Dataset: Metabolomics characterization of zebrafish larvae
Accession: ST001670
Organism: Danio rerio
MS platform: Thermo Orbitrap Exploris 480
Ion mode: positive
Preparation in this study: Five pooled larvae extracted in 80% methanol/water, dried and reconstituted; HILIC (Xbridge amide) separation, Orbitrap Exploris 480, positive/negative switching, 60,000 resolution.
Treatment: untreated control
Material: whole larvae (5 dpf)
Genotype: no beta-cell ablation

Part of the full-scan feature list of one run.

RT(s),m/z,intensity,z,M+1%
373,154.043,2.5e5,-,-
373,254.160,1.9e5,-,-
373,284.171,1.4e5,-,-
373,289.139,1.3e5,-,-
373,240.144,1.3e5,-,-
373,298.186,1.3e5,-,-
373,169.061,1.0e5,-,-
373,379.136,9.3e4,-,-
373,720.524,8.4e4,-,-
373,332.331,7.4e5,1,25
373,330.060,5.1e5,1,14
373,262.038,3.7e5,-,-
373,187.057,3.3e5,-,-
373,405.177,2.9e5,-,-
373,344.075,2.7e5,-,-
373,328.133,1.5e5,-,-
373,364.099,1.5e5,-,-
373,176.092,1.5e5,-,-
373,291.235,1.1e5,-,-
373,617.322,1.1e5,-,-
374,156.077,5.9e5,-,-
374,159.058,5.9e5,-,-
374,371.193,5.8e5,1,20
374,216.044,3.6e5,-,-
374,182.102,3.4e5,-,-
374,172.072,2.1e5,-,-
374,165.076,2.0e5,-,-
374,330.337,1.9e5,-,-
374,304.300,1.8e5,-,-
374,302.117,1.8e5,-,-
374,330.130,1.8e5,-,-
374,704.274,1.6e5,-,-
374,489.231,1.5e5,-,-
374,292.049,1.4e5,-,-
374,298.347,1.3e5,-,-
374,203.103,1.3e5,-,-
374,329.128,1.2e5,-,-
374,252.038,1.2e5,-,-
374,372.135,1.1e5,-,-
374,310.083,1.0e5,-,-
374,88.022,8.7e4,-,-
374,86.060,8.6e4,-,-
374,146.081,8.5e4,-,-
374,72.026,8.4e4,-,-
375,302.208,5.6e5,1,14
375,377.146,5.2e5,1,21
375,372.347,5.0e5,1,22
375,342.239,4.4e5,1,20
375,379.159,4.2e5,-,-
375,319.246,3.2e5,-,-
375,284.331,2.7e5,-,-
375,457.146,2.6e5,1,28
375,304.227,2.3e5,-,-
375,85.076,2.3e5,-,-
375,312.155,2.2e5,-,-
375,281.161,2.0e5,-,-
375,212.067,1.8e5,-,-
375,399.260,1.8e5,-,-
375,275.172,1.5e5,-,-
375,416.250,1.5e5,-,-
375,182.067,1.5e5,-,-
375,316.223,1.3e5,-,-
375,133.072,1.1e5,-,-
375,182.081,1.1e5,-,-
375,158.067,1.1e5,-,-
375,443.286,1.0e5,-,-
375,333.123,9.4e4,-,-
375,153.041,8.3e4,-,-
375,192.069,5.2e5,-,-
375,227.103,2.4e5,-,-
375,299.105,2.3e5,-,-
375,219.098,2.2e5,-,-
375,267.134,2.1e5,-,-
375,196.064,2.1e5,-,-
375,428.373,1.8e5,-,-
375,508.277,1.5e5,-,-
375,301.096,1.3e5,-,-
375,373.321,1.3e5,-,-
375,336.068,1.2e5,-,-
375,398.191,1.1e5,-,-
375,459.130,8.8e4,-,-
375,346.310,8.6e4,-,-
375,437.331,8.0e4,-,-
375,350.260,8.0e4,-,-
376,249.127,7.0e5,1,10
376,223.108,4.9e5,-,-
376,275.143,2.6e5,-,-
376,362.287,2.5e5,-,-
376,476.251,2.4e5,-,-
376,168.072,1.7e5,-,-
376,200.092,1.7e5,-,-
376,236.139,1.6e5,-,-
376,261.154,1.3e5,-,-
376,431.105,1.2e5,-,-
376,373.245,1.2e5,-,-
376,345.138,8.2e4,-,-
376,361.284,7.9e4,-,-
377,246.029,7.2e5,-,-
377,281.150,6.3e5,1,14
377,319.140,6.2e5,1,17
